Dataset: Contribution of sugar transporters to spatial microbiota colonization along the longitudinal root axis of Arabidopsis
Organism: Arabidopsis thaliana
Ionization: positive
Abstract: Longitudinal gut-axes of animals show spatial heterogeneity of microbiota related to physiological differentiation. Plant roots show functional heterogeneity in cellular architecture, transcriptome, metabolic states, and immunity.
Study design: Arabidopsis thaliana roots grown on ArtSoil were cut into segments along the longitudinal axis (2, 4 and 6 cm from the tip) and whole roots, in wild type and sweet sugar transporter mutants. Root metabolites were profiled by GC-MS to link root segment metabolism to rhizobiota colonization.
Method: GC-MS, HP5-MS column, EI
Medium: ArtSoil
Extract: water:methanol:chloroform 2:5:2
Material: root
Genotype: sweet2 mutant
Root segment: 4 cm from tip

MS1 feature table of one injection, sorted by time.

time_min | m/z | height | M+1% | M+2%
12.95 | 98.0 | 2.3e3 | - | -
12.95 | 231.1 | 2.9e3 | - | -
12.95 | 137.1 | 2.9e3 | - | -
12.95 | 111.0 | 2.4e3 | - | -
12.95 | 322.1 | 1.7e3 | - | -
12.96 | 160.0 | 1.1e4 | - | -
12.96 | 96.0 | 2.4e3 | - | -
12.96 | 348.1 | 1.7e3 | 39 | 21
12.96 | 83.0 | 3.2e3 | - | -
12.96 | 161.0 | 3.0e3 | - | -
12.96 | 81.0 | 2.7e3 | - | -
12.96 | 66.9 | 2.0e3 | - | -
12.96 | 179.1 | 2.0e3 | - | -
12.96 | 82.0 | 1.9e3 | - | -
12.96 | 95.1 | 1.8e3 | - | -
12.96 | 125.0 | 1.3e3 | - | -
12.96 | 394.1 | 1.3e3 | 29 | -
12.96 | 189.0 | 6.8e3 | 22 | -
12.96 | 321.1 | 4.9e3 | - | -
12.96 | 99.1 | 3.6e3 | - | -
12.96 | 123.0 | 3.0e3 | - | -
12.96 | 305.1 | 2.0e3 | - | -
12.96 | 151.1 | 1.8e3 | - | -
12.96 | 230.0 | 1.6e3 | - | -
12.96 | 124.0 | 1.4e3 | - | -
12.96 | 92.9 | 1.4e3 | - | -
12.96 | 274.0 | 1.2e3 | - | -
12.97 | 84.0 | 4.5e3 | - | -
12.97 | 156.0 | 3.4e3 | - | -
12.97 | 180.1 | 2.1e3 | - | -
12.97 | 138.0 | 1.4e3 | - | -
12.97 | 233.1 | 1.3e3 | - | -
12.97 | 306.0 | 1.2e3 | - | -
12.97 | 109.0 | 2.1e3 | - | -
12.97 | 204.0 | 1.7e3 | - | -
12.97 | 232.1 | 1.4e3 | - | -
12.97 | 245.0 | 1.9e3 | - | -
12.98 | 346.1 | 1.4e3 | - | -
12.98 | 360.1 | 1.2e3 | - | -
12.99 | 255.0 | 3.8e3 | 25 | -
12.99 | 309.0 | 1.6e3 | - | -
12.99 | 257.0 | 1.4e3 | - | -
12.99 | 345.1 | 3.6e3 | - | -
13.01 | 307.1 | 1.8e3 | 32 | -
13.01 | 319.1 | 1.6e3 | - | -
13.02 | 72.1 | 3.8e3 | - | -
13.02 | 84.1 | 2.9e3 | - | -
13.02 | 98.0 | 2.8e3 | - | -
13.02 | 113.0 | 8.1e3 | - | -
13.02 | 114.0 | 6.5e3 | - | -
13.02 | 86.0 | 3.8e3 | - | -
13.02 | 267.0 | 2.0e3 | 30 | 20
13.02 | 139.0 | 2.0e3 | - | -
13.02 | 224.1 | 1.3e3 | 23 | -
13.02 | 236.0 | 1.4e3 | - | -
13.02 | 112.0 | 1.2e3 | - | -
13.03 | 85.0 | 2.7e3 | - | -
13.03 | 103.0 | 1.1e4 | 14 | -
13.03 | 117.0 | 7.2e3 | 15 | -
13.03 | 101.0 | 4.5e3 | - | -
13.03 | 161.0 | 4.3e3 | - | -
13.03 | 130.0 | 3.5e3 | - | -
13.03 | 155.0 | 3.4e3 | - | -
13.03 | 171.0 | 3.3e3 | - | -
13.03 | 142.0 | 3.2e3 | - | -
13.03 | 116.0 | 3.0e3 | - | -
13.03 | 81.0 | 2.8e3 | - | -
13.03 | 317.1 | 2.8e3 | - | -
13.03 | 177.0 | 2.4e3 | 18 | -
13.03 | 231.0 | 2.0e3 | - | -
13.03 | 159.0 | 1.8e3 | - | -
13.03 | 170.0 | 1.3e3 | - | -
13.04 | 133.0 | 9.2e3 | - | -
13.04 | 243.1 | 6.0e3 | - | -
13.04 | 143.0 | 5.8e3 | 18 | 30
13.04 | 142.1 | 3.4e3 | - | -
13.04 | 245.0 | 2.1e3 | 29 | 18
13.04 | 244.1 | 2.0e3 | - | -
13.04 | 332.1 | 1.8e3 | - | -
13.04 | 169.0 | 1.7e3 | - | -
13.04 | 134.9 | 1.7e3 | - | -
13.04 | 261.0 | 1.4e3 | - | -
13.04 | 183.0 | 1.2e3 | - | -
13.04 | 273.0 | 1.2e3 | - | -
13.04 | 305.0 | 1.2e3 | - | -
13.04 | 174.0 | 1.2e3 | - | -
13.05 | 260.1 | 2.7e3 | - | -
13.05 | 70.1 | 3.7e3 | - | -
13.06 | 157.0 | 2.4e3 | - | -
13.06 | 158.0 | 1.2e3 | - | -
13.06 | 330.2 | 1.2e3 | - | -
13.06 | 242.2 | 8.2e3 | - | -
13.07 | 209.0 | 1.4e3 | - | -
13.07 | 355.0 | 1.4e3 | 38 | 28
13.07 | 295.1 | 6.6e3 | 31 | 18
13.07 | 281.0 | 4.8e3 | 28 | 20
13.07 | 369.1 | 2.2e3 | - | -
13.07 | 326.9 | 1.7e3 | 35 | -
13.08 | 341.0 | 2.3e3 | 37 | -
13.08 | 208.0 | 2.2e3 | - | -
13.09 | 217.1 | 3.6e3 | - | -
13.09 | 173.0 | 1.3e3 | - | -
13.13 | 197.0 | 1.4e3 | - | -
13.17 | 285.1 | 1.2e3 | - | -
13.18 | 313.0 | 1.2e3 | - | -
13.18 | 416.1 | 2.4e3 | 44 | 29
13.19 | 430.1 | 1.2e3 | 44 | 27
13.25 | 132.0 | 3.3e3 | - | -
13.25 | 334.1 | 3.0e3 | 30 | -
13.25 | 113.0 | 2.9e3 | - | -
13.25 | 72.1 | 5.3e3 | - | -
13.25 | 134.0 | 4.7e3 | - | -
13.25 | 216.1 | 3.5e3 | - | -
13.25 | 150.0 | 3.2e3 | - | -
13.25 | 145.0 | 2.6e3 | - | -
13.25 | 201.0 | 1.8e3 | - | -
13.25 | 271.1 | 1.6e3 | - | -
13.25 | 202.0 | 1.3e3 | - | -
13.25 | 345.1 | 1.2e3 | - | -
13.25 | 229.1 | 1.0e4 | - | -
13.25 | 155.1 | 7.5e3 | - | -
13.25 | 101.0 | 7.4e3 | - | -
13.25 | 221.1 | 7.0e3 | 24 | 15
13.25 | 116.0 | 5.4e3 | - | -
13.25 | 89.0 | 5.3e3 | - | -
13.25 | 128.0 | 5.0e3 | - | -
13.25 | 230.1 | 3.0e3 | - | -
13.25 | 188.1 | 2.8e3 | - | -
13.25 | 177.0 | 2.7e3 | - | -
13.25 | 135.0 | 2.7e3 | - | -
13.25 | 171.0 | 2.5e3 | - | -
13.25 | 102.0 | 2.4e3 | - | -
13.25 | 231.1 | 2.3e3 | - | -
13.25 | 395.2 | 2.3e3 | - | -
13.25 | 292.1 | 2.0e3 | - | -
13.25 | 344.1 | 1.6e3 | - | -
13.25 | 83.0 | 1.6e3 | - | -
13.25 | 304.0 | 1.5e3 | - | -
13.25 | 139.0 | 1.4e3 | - | -
13.25 | 329.0 | 1.4e3 | - | -
13.25 | 99.0 | 1.3e3 | - | -
13.25 | 396.1 | 1.3e3 | 35 | -
13.26 | 156.0 | 6.6e3 | - | -
13.26 | 306.1 | 6.0e3 | - | -
13.26 | 422.2 | 5.7e3 | 41 | 26
13.26 | 291.1 | 5.3e3 | - | -
13.26 | 175.0 | 4.5e3 | - | -
13.26 | 305.1 | 4.3e3 | - | -
13.26 | 163.0 | 3.3e3 | 16 | -
13.26 | 115.0 | 2.8e3 | - | -
13.26 | 161.0 | 2.8e3 | - | -
13.26 | 170.0 | 1.7e3 | - | -
13.26 | 88.0 | 1.6e3 | - | -
13.26 | 215.0 | 1.4e3 | - | -
13.26 | 142.0 | 1.4e3 | - | -
13.26 | 333.1 | 6.7e3 | - | -
13.26 | 143.0 | 3.5e3 | - | -
13.26 | 81.0 | 2.1e3 | - | -
13.26 | 293.1 | 1.3e3 | 32 | 18
13.26 | 150.9 | 1.2e3 | - | -
13.26 | 160.0 | 1.3e3 | - | -
13.27 | 174.1 | 7.2e3 | - | -
13.28 | 186.0 | 3.7e3 | - | -
13.28 | 172.0 | 1.5e3 | - | -
13.28 | 146.1 | 3.1e3 | - | -
13.31 | 257.1 | 1.6e3 | - | -
13.34 | 217.0 | 4.9e3 | - | -
13.34 | 218.0 | 1.7e3 | - | -
13.35 | 392.2 | 4.4e3 | 28 | 19
13.35 | 276.0 | 1.5e3 | - | -
13.35 | 89.0 | 3.3e3 | - | -
13.35 | 302.1 | 2.5e3 | - | -
13.35 | 172.0 | 1.4e3 | - | -
13.37 | 271.2 | 1.7e3 | - | -
13.38 | 279.0 | 1.4e3 | - | -
13.39 | 295.1 | 4.1e3 | 28 | 15
13.41 | 217.1 | 5.9e3 | 23 | -
13.41 | 205.1 | 6.2e3 | 23 | -
13.42 | 394.1 | 1.8e3 | - | -
13.42 | 333.0 | 1.3e3 | - | -
13.42 | 189.0 | 1.7e3 | - | -
13.42 | 161.0 | 4.5e3 | 14 | -
13.42 | 88.0 | 2.0e3 | - | -
13.43 | 116.0 | 1.1e4 | - | -
13.43 | 101.0 | 3.9e3 | - | -
13.43 | 145.0 | 1.2e3 | - | -
13.43 | 345.1 | 1.4e3 | 36 | -
13.48 | 159.0 | 1.8e3 | - | -
13.48 | 259.1 | 6.5e3 | 29 | 11
13.49 | 349.2 | 5.2e3 | - | -
13.49 | 350.1 | 2.2e3 | - | -
13.49 | 231.1 | 3.7e3 | - | -
13.50 | 187.0 | 2.3e3 | - | -
13.50 | 186.1 | 8.0e3 | - | -
13.50 | 341.1 | 3.3e3 | 35 | -
13.50 | 188.0 | 2.3e3 | - | -
13.50 | 174.0 | 1.2e3 | - | -
13.51 | 143.0 | 2.6e3 | - | -
13.51 | 277.1 | 2.4e3 | - | -
13.52 | 117.0 | 8.9e3 | - | -
13.52 | 319.1 | 7.4e3 | 30 | 22
13.52 | 189.0 | 6.9e3 | - | -
13.52 | 334.1 | 6.1e3 | - | -
13.52 | 305.1 | 3.9e3 | - | -
13.52 | 335.1 | 3.3e3 | 28 | 9
13.52 | 322.1 | 2.0e3 | 31 | 16
13.52 | 307.1 | 7.5e3 | 32 | 16
13.52 | 394.2 | 7.5e3 | 38 | 25
13.52 | 221.0 | 4.7e3 | - | -
13.52 | 306.1 | 2.3e3 | - | -
13.52 | 511.3 | 2.0e3 | 51 | -
13.52 | 190.0 | 1.9e3 | - | -
13.52 | 393.1 | 2.8e3 | - | -
13.52 | 387.1 | 1.4e3 | 40 | -
13.53 | 315.1 | 4.1e3 | 29 | -
13.53 | 370.1 | 2.5e3 | 26 | 16
13.53 | 445.1 | 2.4e3 | 40 | 25
13.53 | 256.0 | 1.6e3 | - | -
13.53 | 241.0 | 1.3e3 | - | -
13.55 | 392.2 | 6.5e3 | - | -
13.55 | 302.1 | 7.0e3 | - | -
13.55 | 89.0 | 4.4e3 | - | -
13.55 | 276.1 | 3.4e3 | - | -
13.56 | 301.1 | 9.1e3 | - | -
13.56 | 115.0 | 8.9e3 | - | -
13.56 | 142.0 | 8.7e3 | - | -
13.56 | 130.0 | 8.5e3 | - | -
13.56 | 132.0 | 7.9e3 | - | -
13.56 | 188.1 | 7.7e3 | - | -
13.56 | 83.0 | 6.6e3 | - | -
13.56 | 84.0 | 6.6e3 | - | -
13.56 | 216.1 | 6.4e3 | - | -
13.56 | 228.1 | 5.8e3 | - | -
13.56 | 244.1 | 4.9e3 | - | -
13.56 | 154.1 | 4.8e3 | - | -
13.56 | 140.0 | 4.7e3 | - | -
13.56 | 172.0 | 4.6e3 | - | -
13.56 | 102.0 | 3.3e3 | - | -
13.56 | 98.0 | 3.0e3 | - | -
13.56 | 211.0 | 3.0e3 | - | -
13.56 | 303.1 | 2.7e3 | - | -
13.56 | 202.0 | 2.2e3 | - | -
13.56 | 214.1 | 2.1e3 | - | -
13.56 | 167.0 | 2.0e3 | - | -
13.56 | 118.0 | 2.0e3 | - | -
13.56 | 213.0 | 1.8e3 | - | -
13.56 | 223.0 | 1.3e3 | - | -
13.56 | 82.0 | 1.2e3 | - | -
13.56 | 183.9 | 1.2e3 | - | -
13.56 | 187.0 | 1.2e3 | - | -
13.56 | 230.1 | 9.9e3 | - | -
13.56 | 116.0 | 9.7e3 | - | -
13.56 | 204.1 | 9.3e3 | - | -
13.56 | 273.1 | 7.8e3 | 29 | 15
13.56 | 362.2 | 7.2e3 | 30 | 17
13.56 | 72.1 | 7.1e3 | - | -
13.56 | 344.1 | 6.2e3 | - | -
13.56 | 146.1 | 6.2e3 | - | -
13.56 | 272.1 | 4.2e3 | - | -
13.56 | 173.1 | 4.2e3 | - | -
13.56 | 112.0 | 3.8e3 | - | -
13.56 | 61.0 | 3.4e3 | - | -
13.56 | 144.0 | 3.3e3 | - | -
13.56 | 86.0 | 2.6e3 | - | -
13.56 | 70.0 | 2.4e3 | - | -
13.56 | 90.0 | 2.2e3 | - | -
13.56 | 174.0 | 2.1e3 | - | -
13.56 | 141.0 | 2.0e3 | - | -
13.56 | 329.1 | 1.6e3 | - | -
13.56 | 200.0 | 1.6e3 | - | -
13.56 | 161.0 | 1.4e3 | - | -
13.56 | 101.0 | 6.8e3 | - | -
13.56 | 134.0 | 4.5e3 | - | -
13.56 | 159.0 | 3.4e3 | - | -
13.56 | 150.0 | 2.9e3 | - | -
13.56 | 85.1 | 2.8e3 | - | -
13.56 | 99.0 | 2.6e3 | - | -
13.56 | 183.0 | 1.6e3 | - | -
13.56 | 212.0 | 1.6e3 | - | -
13.57 | 113.0 | 5.0e3 | - | -
13.57 | 231.1 | 4.9e3 | - | -
13.57 | 291.1 | 3.7e3 | - | -
13.57 | 153.0 | 2.0e3 | - | -
13.57 | 170.0 | 1.9e3 | - | -
13.57 | 239.0 | 1.2e3 | - | -
13.57 | 160.0 | 1.2e3 | - | -
13.57 | 185.0 | 1.2e3 | - | -
13.57 | 243.1 | 5.8e3 | - | -
13.57 | 163.0 | 3.2e3 | - | -
13.57 | 111.0 | 1.4e3 | - | -
13.57 | 169.0 | 7.9e3 | - | -
13.57 | 143.0 | 6.1e3 | - | -
13.57 | 345.1 | 3.7e3 | - | -
13.57 | 318.1 | 3.2e3 | - | -
13.57 | 119.0 | 2.9e3 | - | -
13.57 | 317.1 | 2.8e3 | - | -
13.57 | 135.0 | 2.3e3 | - | -
13.57 | 81.0 | 2.1e3 | - | -
13.57 | 177.0 | 2.0e3 | - | -
13.57 | 66.9 | 2.0e3 | - | -
13.57 | 271.0 | 2.0e3 | - | -
13.57 | 151.0 | 1.8e3 | - | -
13.57 | 435.2 | 1.4e3 | - | -
13.58 | 215.1 | 2.6e3 | - | -
13.58 | 319.1 | 2.6e3 | - | -
13.58 | 175.0 | 2.0e3 | - | -
13.58 | 270.0 | 1.5e3 | - | -
13.58 | 109.0 | 1.3e3 | - | -
13.58 | 271.1 | 1.8e3 | - | -
13.58 | 165.0 | 1.3e3 | - | -
13.58 | 331.1 | 5.9e3 | - | -
13.58 | 332.0 | 2.3e3 | - | -
13.58 | 195.0 | 1.3e3 | - | -
13.59 | 346.1 | 3.0e3 | - | -
13.59 | 269.0 | 2.3e3 | - | -
13.59 | 309.1 | 1.5e3 | 31 | -
13.61 | 294.1 | 1.4e3 | - | -
13.62 | 277.1 | 1.4e3 | - | -
13.62 | 333.1 | 2.3e3 | 33 | -
13.62 | 292.1 | 8.8e3 | - | -
13.62 | 293.1 | 3.1e3 | - | -
13.64 | 204.1 | 5.2e3 | - | -
13.64 | 247.1 | 4.4e3 | 25 | -
13.64 | 161.0 | 1.4e3 | - | -
13.64 | 186.0 | 1.2e3 | - | -
13.66 | 332.0 | 1.2e3 | - | -
13.67 | 109.9 | 1.2e3 | - | -
13.67 | 183.0 | 1.2e3 | - | -
13.67 | 66.9 | 2.1e3 | - | -
13.68 | 201.1 | 6.2e3 | 19 | -
13.68 | 107.0 | 1.8e3 | - | -
13.68 | 111.0 | 1.5e3 | - | -
13.68 | 178.0 | 1.5e3 | - | -
13.68 | 185.0 | 1.3e3 | - | -
13.68 | 109.0 | 1.2e3 | - | -
13.68 | 317.1 | 7.8e3 | 31 | 13
13.68 | 104.0 | 3.5e3 | - | -
13.68 | 140.0 | 3.5e3 | - | -
13.68 | 152.0 | 3.3e3 | - | -
13.68 | 97.0 | 2.9e3 | - | -
13.68 | 310.1 | 2.9e3 | 31 | -
13.68 | 220.0 | 1.5e3 | - | -
13.68 | 151.0 | 1.4e3 | - | -
13.68 | 199.0 | 1.3e3 | - | -
13.68 | 192.0 | 1.2e3 | - | -
13.68 | 176.9 | 1.2e3 | - | -
13.69 | 103.0 | 1.0e4 | - | -
13.69 | 251.0 | 7.5e3 | 28 | -
13.69 | 135.0 | 2.3e3 | - | -
13.69 | 193.0 | 2.0e3 | - | -
13.69 | 118.0 | 1.6e3 | - | -
13.69 | 188.0 | 2.5e3 | - | -
13.69 | 229.0 | 1.2e3 | - | -
13.70 | 299.0 | 2.9e3 | 28 | 24
13.70 | 257.1 | 2.7e3 | - | -
13.70 | 172.0 | 1.2e3 | - | -
13.70 | 146.1 | 3.2e3 | - | -
13.74 | 276.0 | 1.8e3 | - | -
13.74 | 217.1 | 8.9e3 | - | -
13.74 | 305.1 | 2.5e3 | - | -
13.74 | 219.0 | 1.6e3 | - | -
13.75 | 205.1 | 3.2e3 | - | -
13.75 | 307.1 | 2.7e3 | - | -
13.75 | 189.0 | 2.3e3 | - | -
13.75 | 204.0 | 2.3e3 | - | -
13.75 | 333.1 | 2.2e3 | - | -
13.75 | 277.1 | 2.1e3 | - | -
13.82 | 214.1 | 5.5e3 | 21 | -
13.82 | 121.0 | 4.4e3 | 13 | -
13.82 | 120.0 | 4.4e3 | - | -
13.82 | 94.0 | 1.2e3 | - | -
13.83 | 93.0 | 2.1e3 | - | -
13.83 | 65.0 | 1.4e3 | - | -
13.83 | 91.0 | 2.4e3 | - | -
13.84 | 219.0 | 1.3e3 | - | -
13.84 | 128.1 | 8.9e3 | - | -
13.84 | 258.1 | 4.0e3 | 30 | 18
13.84 | 156.0 | 2.2e3 | - | -
13.84 | 244.1 | 7.5e3 | 25 | 16
13.84 | 276.1 | 3.0e3 | 31 | 20
13.84 | 218.0 | 2.1e3 | - | -
13.84 | 186.0 | 2.0e3 | 18 | -
13.84 | 82.0 | 1.8e3 | - | -
13.84 | 265.0 | 1.4e3 | - | -
13.84 | 227.0 | 1.4e3 | - | -
13.85 | 172.1 | 3.1e3 | - | -
13.85 | 189.0 | 1.8e3 | - | -
13.85 | 154.0 | 1.8e3 | - | -
13.85 | 68.0 | 1.4e3 | - | -
13.85 | 392.2 | 6.8e3 | 31 | 20
13.85 | 302.1 | 4.9e3 | 32 | 18
13.85 | 216.0 | 1.2e3 | - | -
13.87 | 204.1 | 8.0e3 | - | -
13.87 | 205.0 | 2.1e3 | - | -
13.89 | 429.1 | 2.4e3 | - | -
13.89 | 355.0 | 1.7e3 | - | -
13.89 | 221.0 | 2.4e3 | - | -
13.89 | 340.9 | 1.4e3 | 25 | -
13.92 | 143.0 | 1.9e3 | - | -
13.92 | 243.0 | 1.4e3 | - | -
